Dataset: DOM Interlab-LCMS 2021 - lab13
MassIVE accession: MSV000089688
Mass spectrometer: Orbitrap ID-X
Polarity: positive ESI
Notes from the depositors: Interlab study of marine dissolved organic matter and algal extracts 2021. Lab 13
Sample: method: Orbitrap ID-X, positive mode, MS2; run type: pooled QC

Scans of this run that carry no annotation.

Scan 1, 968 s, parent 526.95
89.15;74%
133.22;63%
134.22;5%
173.54;10%
177.29;18%
283.46;6%
327.53;100%
328.53;23%
509.91;5%
526.95;17%

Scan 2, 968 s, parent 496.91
89.15;58%
133.22;46%
177.29;17%
195.32;4%
283.46;100%
284.46;12%
479.87;6%
496.91;6%

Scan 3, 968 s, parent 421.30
81.03;79%
89.15;4%
91.07;80%
133.22;5%
159.12;41%
173.54;15%
173.55;8%
217.14;100%
227.18;59%
239.39;4%

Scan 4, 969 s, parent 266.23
63.04;68%
91.07;20%
100.21;9%
130.12;100%
173.54;17%
198.17;5%
210.39;12%
225.42;42%
266.51;7%

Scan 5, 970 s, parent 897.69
136.57;6%
159.12;9%
173.54;100%
179.00;6%
192.23;8%
217.14;30%
220.05;7%
221.09;7%
227.18;48%
269.89;9%
299.11;8%
353.25;14%
358.53;8%
363.29;11%
392.35;9%
421.30;15%
473.15;9%
573.39;8%

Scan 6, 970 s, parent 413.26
64.60;15%
79.10;15%
81.03;46%
83.03;56%
87.13;15%
91.07;100%
117.27;17%
140.43;16%
146.85;17%
146.85;16%
159.12;38%
173.54;29%
187.02;17%
217.14;39%
219.14;28%
227.18;23%
273.48;15%
372.81;19%

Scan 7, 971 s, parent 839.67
91.07;11%
159.12;26%
173.54;28%
173.55;10%
227.18;100%
228.18;5%
295.23;6%
309.59;10%
363.29;33%
431.34;33%
499.40;9%
542.92;4%
567.45;6%
614.09;5%
835.14;4%

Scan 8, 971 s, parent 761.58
91.07;13%
133.22;6%
159.12;28%
173.54;51%
217.14;71%
227.18;100%
282.08;6%
289.05;6%
292.13;6%
299.58;6%
336.02;6%
353.25;42%
363.29;16%
421.30;35%
431.34;10%
489.36;12%
551.93;6%
738.92;6%

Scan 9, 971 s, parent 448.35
82.36;6%
88.02;6%
91.07;100%
108.07;54%
146.84;7%
146.85;6%
146.85;11%
154.17;6%
155.42;6%
159.12;78%
173.54;8%
173.55;7%
176.13;16%
227.18;100%
244.18;49%
285.81;7%
286.66;7%
298.23;6%

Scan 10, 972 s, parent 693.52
81.03;19%
91.07;30%
159.12;33%
173.54;28%
217.14;74%
227.18;100%
353.25;41%
363.29;16%
421.30;25%
431.34;6%
583.54;4%

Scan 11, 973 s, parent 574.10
81.03;5%
89.15;10%
91.07;5%
108.07;5%
133.22;4%
173.54;21%
217.14;11%
227.18;11%
244.18;5%
283.54;92%
574.10;100%

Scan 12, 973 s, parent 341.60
70.50;4%
80.58;4%
102.71;5%
138.96;4%
173.54;22%
173.55;10%
183.89;4%
186.32;5%
187.97;4%
200.16;5%
222.13;5%
227.20;4%
245.27;5%
296.59;28%
301.37;22%
341.60;96%
341.69;30%
341.74;100%

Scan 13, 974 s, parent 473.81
71.63;3%
75.87;3%
86.33;4%
87.61;3%
89.15;5%
91.07;6%
100.64;3%
105.06;3%
108.29;3%
123.17;3%
124.42;3%
151.59;3%
173.54;23%
227.18;3%
473.78;4%
473.81;100%
473.86;5%
473.87;4%

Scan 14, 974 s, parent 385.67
79.51;4%
90.26;3%
91.14;4%
130.12;6%
146.84;5%
146.85;6%
146.86;4%
173.54;8%
199.97;4%
216.32;4%
250.40;5%
318.97;4%
324.65;70%
326.43;5%
385.60;4%
385.64;5%
385.67;100%
385.76;20%

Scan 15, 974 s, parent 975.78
149.67;7%
159.12;24%
173.54;84%
173.55;78%
197.07;9%
211.40;8%
227.18;100%
228.18;9%
247.93;8%
249.31;10%
304.52;9%
334.09;10%
363.29;24%
397.81;10%
431.34;26%
513.60;10%
605.84;9%
763.08;10%

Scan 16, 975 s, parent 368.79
173.54;4%
324.65;33%
368.79;100%

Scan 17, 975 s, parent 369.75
173.55;11%
324.65;100%
325.65;17%
369.63;5%
369.66;50%
369.75;72%
369.79;88%

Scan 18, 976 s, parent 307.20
63.04;41%
91.07;37%
130.12;100%
171.18;5%
173.54;28%
198.17;12%

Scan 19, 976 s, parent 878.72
91.07;8%
130.12;11%
173.54;100%
189.24;10%
202.00;9%
202.22;8%
207.07;8%
219.13;9%
227.05;9%
227.18;41%
239.15;8%
240.04;8%
266.23;49%
363.29;12%
434.83;9%
470.39;19%
493.21;9%
537.33;9%

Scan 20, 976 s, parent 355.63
67.26;3%
68.90;3%
71.94;3%
73.73;3%
83.03;12%
84.04;3%
91.07;10%
173.54;21%
204.69;3%
324.65;6%
355.60;7%
355.63;100%
355.76;6%

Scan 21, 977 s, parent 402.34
63.04;21%
91.07;29%
106.00;5%
130.12;93%
159.12;14%
173.54;38%
185.07;7%
198.17;19%
227.18;9%
266.23;34%
283.54;100%
402.69;7%

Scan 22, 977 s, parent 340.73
60.14;3%
73.49;1%
77.51;1%
91.52;1%
123.95;1%
130.12;1%
146.84;2%
146.85;1%
146.86;1%
155.30;3%
173.54;2%
173.55;2%
256.28;1%
296.59;5%
331.02;1%
340.62;1%
340.69;8%
340.73;100%

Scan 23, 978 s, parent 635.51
91.07;27%
159.12;39%
173.54;6%
227.18;100%
295.23;6%
363.29;27%
431.34;14%

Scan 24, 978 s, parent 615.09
81.03;7%
87.13;6%
89.15;100%
91.07;7%
133.22;90%
134.22;6%
159.12;7%
173.55;14%
177.29;33%
217.14;19%
221.36;10%
227.18;10%
357.42;8%
358.42;6%
415.67;99%
416.67;19%
574.10;9%
615.09;38%

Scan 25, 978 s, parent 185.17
59.00;5%
61.99;13%
62.99;10%
99.06;6%
100.07;6%
117.09;48%
118.10;52%
121.08;25%
122.09;6%
140.13;100%
141.14;88%
142.12;7%
144.12;68%
145.13;19%
173.54;24%
181.19;9%
185.17;11%
185.19;6%

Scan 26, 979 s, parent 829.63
91.07;11%
159.12;19%
173.54;12%
195.11;7%
217.14;56%
218.14;7%
227.18;100%
254.06;7%
272.11;8%
285.19;8%
353.25;35%
363.29;14%
409.06;8%
421.30;36%
431.34;19%
489.36;18%
543.90;8%
557.41;12%

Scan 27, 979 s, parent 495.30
72.72;5%
87.33;5%
91.07;9%
93.32;5%
101.90;5%
173.54;100%
185.07;6%
192.64;5%
201.20;5%
303.54;5%
333.16;8%
337.14;13%
360.18;18%
382.18;6%
405.22;16%
490.29;8%
495.06;11%
495.30;8%

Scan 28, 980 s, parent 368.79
173.54;16%
324.65;100%
325.65;23%

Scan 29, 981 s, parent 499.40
91.07;54%
159.12;54%
227.18;100%
363.29;7%

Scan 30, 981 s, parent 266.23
63.04;62%
86.08;11%
91.07;21%
100.21;9%
130.12;100%
173.55;8%
185.07;5%
198.17;4%
210.39;7%
225.42;35%
266.51;5%
